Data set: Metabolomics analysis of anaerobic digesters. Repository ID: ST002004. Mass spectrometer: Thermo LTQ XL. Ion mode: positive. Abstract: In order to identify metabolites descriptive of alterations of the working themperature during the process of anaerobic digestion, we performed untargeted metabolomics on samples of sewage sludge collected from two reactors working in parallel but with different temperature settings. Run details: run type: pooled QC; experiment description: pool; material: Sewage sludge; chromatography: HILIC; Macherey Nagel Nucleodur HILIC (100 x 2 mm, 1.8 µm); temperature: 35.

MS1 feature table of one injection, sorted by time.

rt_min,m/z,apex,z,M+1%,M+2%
18.43,330.336,1.0e4,-,-,-
18.43,267.172,9.7e3,-,-,-
18.45,358.368,9.0e3,-,-,-
18.45,243.287,8.1e3,-,-,-
18.46,146.094,1.6e4,-,-,-
18.46,268.103,1.3e4,-,-,-
18.46,59.062,1.1e4,-,-,-
18.48,104.992,1.5e4,-,-,-
18.48,150.094,1.1e4,-,-,-
18.51,200.027,1.7e4,-,-,-
18.51,358.012,8.1e3,-,-,-
18.52,165.109,2.0e5,-,-,-
18.52,96.921,1.2e4,-,-,-
18.52,551.355,7.7e3,-,-,-
18.55,287.116,1.1e5,-,-,-
18.55,278.955,1.8e4,-,-,-
18.55,326.066,1.5e4,-,-,-
18.57,112.895,2.5e4,-,-,-
18.57,164.140,1.3e4,-,-,-
18.57,411.321,9.2e3,-,-,-
18.57,298.994,8.8e3,-,-,-
18.58,98.975,1.5e4,-,-,-
18.60,503.376,1.0e4,-,-,-
18.60,164.121,9.3e3,-,-,-
18.64,370.295,1.6e4,-,-,-
18.64,146.099,1.1e4,-,-,-
18.66,81.988,3.2e4,-,-,-
18.66,242.087,1.4e4,-,-,-
18.66,87.091,1.3e4,-,-,-
18.66,200.028,1.1e4,-,-,-
18.67,158.996,1.2e5,-,-,-
18.67,166.114,1.3e4,-,-,-
18.67,219.037,1.0e4,-,-,-
18.67,114.893,8.1e3,-,-,-
18.69,141.005,1.2e4,-,-,-
18.69,302.305,9.1e3,-,-,-
18.69,200.042,8.4e3,-,-,-
18.70,153.090,1.2e4,-,-,-
18.72,218.033,1.2e5,-,-,-
18.72,124.094,2.7e4,-,-,-
18.72,256.948,9.6e3,-,-,-
18.72,165.050,9.4e3,-,-,-
18.72,193.143,9.4e3,-,-,-
18.73,480.279,1.0e4,-,-,-
18.73,199.180,7.7e3,-,-,-
18.75,183.047,1.3e4,-,-,-
18.75,139.990,1.0e4,-,-,-
18.75,326.065,1.0e4,-,-,-
18.76,98.975,1.7e4,-,-,-
18.76,96.921,1.1e4,-,-,-
18.77,158.986,1.0e4,-,-,-
18.77,317.988,8.5e3,-,-,-
18.79,256.953,7.7e3,-,-,-
18.82,325.072,1.6e4,-,-,-
18.82,165.115,9.0e3,-,-,-
18.82,398.003,8.6e3,-,-,-
18.82,168.122,8.1e3,-,-,-
18.83,114.091,1.8e4,-,-,-
18.83,204.141,1.2e4,-,-,-
18.83,114.892,8.3e3,-,-,-
18.85,200.019,1.5e4,-,-,-
18.85,166.113,1.4e4,-,-,-
18.85,83.060,8.4e3,-,-,-
18.86,64.015,3.8e5,-,-,-
18.86,124.086,1.1e4,-,-,-
18.86,358.368,1.0e4,-,-,-
18.88,140.001,3.2e5,-,-,-
18.88,118.086,1.8e4,-,-,-
18.88,241.000,1.4e4,-,-,-
18.89,104.992,1.2e4,-,-,-
18.91,164.106,5.5e4,-,-,-
18.91,114.091,1.3e4,-,-,-
18.92,181.028,3.4e5,-,-,-
18.92,286.106,1.4e4,-,-,-
18.95,268.103,1.2e4,-,-,-
18.95,164.120,1.0e4,-,-,-
18.98,64.015,3.9e5,-,-,-
18.98,140.001,3.3e5,-,-,-
18.98,287.116,9.1e4,-,-,-
18.98,158.012,7.6e4,-,-,-
18.98,193.142,9.9e3,-,-,-
19.00,256.950,1.1e4,-,-,-
19.00,166.114,1.1e4,-,-,-
19.00,194.645,8.6e3,-,-,-
19.01,199.001,8.6e3,-,-,-
19.04,98.975,1.5e4,-,-,-
19.04,105.042,1.4e4,-,-,-
19.06,463.305,1.3e4,-,-,-
19.06,104.107,1.3e4,-,-,-
19.06,243.287,1.2e4,-,-,-
19.07,104.992,1.2e4,-,-,-
19.07,256.939,1.1e4,-,-,-
19.07,87.091,8.9e3,-,-,-
19.09,146.094,1.1e4,-,-,-
19.09,286.123,9.5e3,-,-,-
19.10,140.001,3.3e5,-,-,-
19.10,165.109,1.9e5,-,-,-
19.10,164.106,6.5e4,-,-,-
19.10,77.071,2.0e4,-,-,-
19.10,200.019,1.5e4,-,-,-
